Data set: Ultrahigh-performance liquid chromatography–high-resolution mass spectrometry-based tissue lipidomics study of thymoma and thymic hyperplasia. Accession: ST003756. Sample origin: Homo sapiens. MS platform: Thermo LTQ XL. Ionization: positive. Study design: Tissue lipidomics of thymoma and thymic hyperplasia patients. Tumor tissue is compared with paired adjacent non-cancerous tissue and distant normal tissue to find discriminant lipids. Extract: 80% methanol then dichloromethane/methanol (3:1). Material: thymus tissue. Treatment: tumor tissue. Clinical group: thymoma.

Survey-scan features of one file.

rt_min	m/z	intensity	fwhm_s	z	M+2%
7.87	838.557	2.0e5	14	1	10
7.89	796.584	5.3e5	11	1	6
7.90	102.127	1.9e5	5	-	-
7.90	880.588	1.1e5	11	1	10
7.95	102.127	1.9e5	4	-	-
7.97	610.184	3.6e6	13	1	44
8.02	568.565	3.3e5	12	1	4
8.03	102.127	1.9e5	14	-	-
8.05	886.629	9.4e4	13	1	-
8.06	768.590	6.0e6	14	1	12
8.06	121.122	1.2e5	11	-	-
8.08	756.554	4.0e5	12	1	2
8.09	794.605	6.8e6	15	1	13
8.13	782.568	1.6e5	15	1	-
8.18	766.538	3.3e5	13	1	-
8.18	121.122	1.1e5	4	-	-
8.19	788.543	2.3e5	17	1	6
8.24	718.573	2.3e5	28	-	-
8.24	102.127	2.0e5	11	-	-
8.24	121.122	1.2e5	7	1	-
8.26	742.537	3.7e5	13	1	7
8.27	772.584	4.0e5	14	1	6
8.31	724.527	1.7e6	14	1	9
8.31	792.553	2.0e5	12	1	-
8.32	810.600	3.8e6	17	1	13
8.32	834.600	1.4e6	15	1	-
8.34	820.619	2.2e5	23	1	9
8.35	750.543	6.8e5	17	1	7
8.39	768.554	5.7e5	15	1	7
8.42	836.614	1.0e6	19	1	6
8.45	680.480	1.4e6	13	1	8
8.47	708.511	2.6e6	15	1	10
8.47	744.589	5.0e5	17	1	6
8.47	663.452	1.3e5	11	1	7
8.47	736.541	1.2e5	14	1	9
8.48	906.606	3.8e5	12	1	9
8.50	102.127	2.1e5	5	-	-
8.52	121.122	1.2e5	25	-	-
8.53	102.127	2.5e5	5	-	-
8.55	770.604	2.8e5	13	1	7
8.58	102.127	2.5e5	6	-	-
8.69	583.576	6.3e5	8	1	4
8.70	838.556	9.4e4	16	-	-
8.72	520.507	1.3e5	10	1	5
8.72	752.556	1.1e5	12	1	-
8.73	538.518	2.7e6	13	1	6
8.75	814.558	6.6e5	15	1	7
8.76	734.538	1.4e5	13	1	11
8.81	734.570	2.8e7	14	1	11
8.84	734.603	1.5e5	10	1	12
8.84	734.542	1.5e5	10	-	-
8.87	731.607	1.5e6	15	1	5
8.88	760.545	1.8e5	10	1	-
8.88	735.593	1.1e5	12	-	-
8.88	760.629	1.0e5	5	1	25
8.88	760.512	9.2e4	10	1	-
8.91	792.550	2.6e5	13	1	8
8.93	760.561	2.6e5	21	-	-
8.93	760.552	2.3e5	12	1	13
8.97	760.585	4.1e7	21	1	12
8.97	768.549	1.2e5	17	-	-
8.99	761.621	1.2e5	20	1	-
9.00	810.572	1.1e5	5	-	-
9.02	760.634	1.0e5	15	-	-
9.03	760.612	3.0e5	21	1	12
9.03	761.558	1.2e5	10	1	-
9.03	760.534	1.1e5	8	-	-
9.05	810.600	2.0e7	16	1	14
9.05	836.615	1.9e6	16	-	-
9.05	760.620	1.7e5	6	-	-
9.05	811.580	1.2e5	14	1	-
9.09	837.617	8.3e5	15	1	-
9.11	770.603	1.6e5	16	1	-
9.11	794.567	1.1e5	15	1	13
9.21	796.619	1.5e5	16	-	-
9.23	121.122	1.4e5	44	-	-
9.35	102.127	2.0e5	9	-	-
9.40	813.618	9.6e5	28	1	2
9.47	841.575	1.1e5	20	1	-
9.48	786.567	1.0e5	10	1	20
9.53	786.601	1.7e7	21	1	13
9.53	840.572	2.9e5	17	-	-
9.58	786.630	9.9e4	18	-	-
9.62	609.602	2.1e5	37	1	-
9.64	718.537	1.1e6	19	-	-
9.64	564.544	3.3e5	18	1	4
9.66	748.584	1.4e5	20	1	-
9.69	719.540	4.2e5	18	1	2
9.72	121.122	1.4e5	23	-	-
9.73	768.554	8.8e6	16	1	12
9.73	794.567	6.6e5	15	1	8
9.73	540.533	1.3e5	13	1	4
9.75	771.561	1.1e5	16	1	-
9.83	102.127	2.1e5	6	-	-
9.83	132.101	9.5e4	101	-	-
9.84	796.620	4.5e5	15	1	8
9.89	635.618	9.6e4	16	1	5
9.93	733.621	2.0e5	14	1	6
9.93	822.634	1.3e5	14	1	-
10.01	102.127	2.4e5	10	-	-
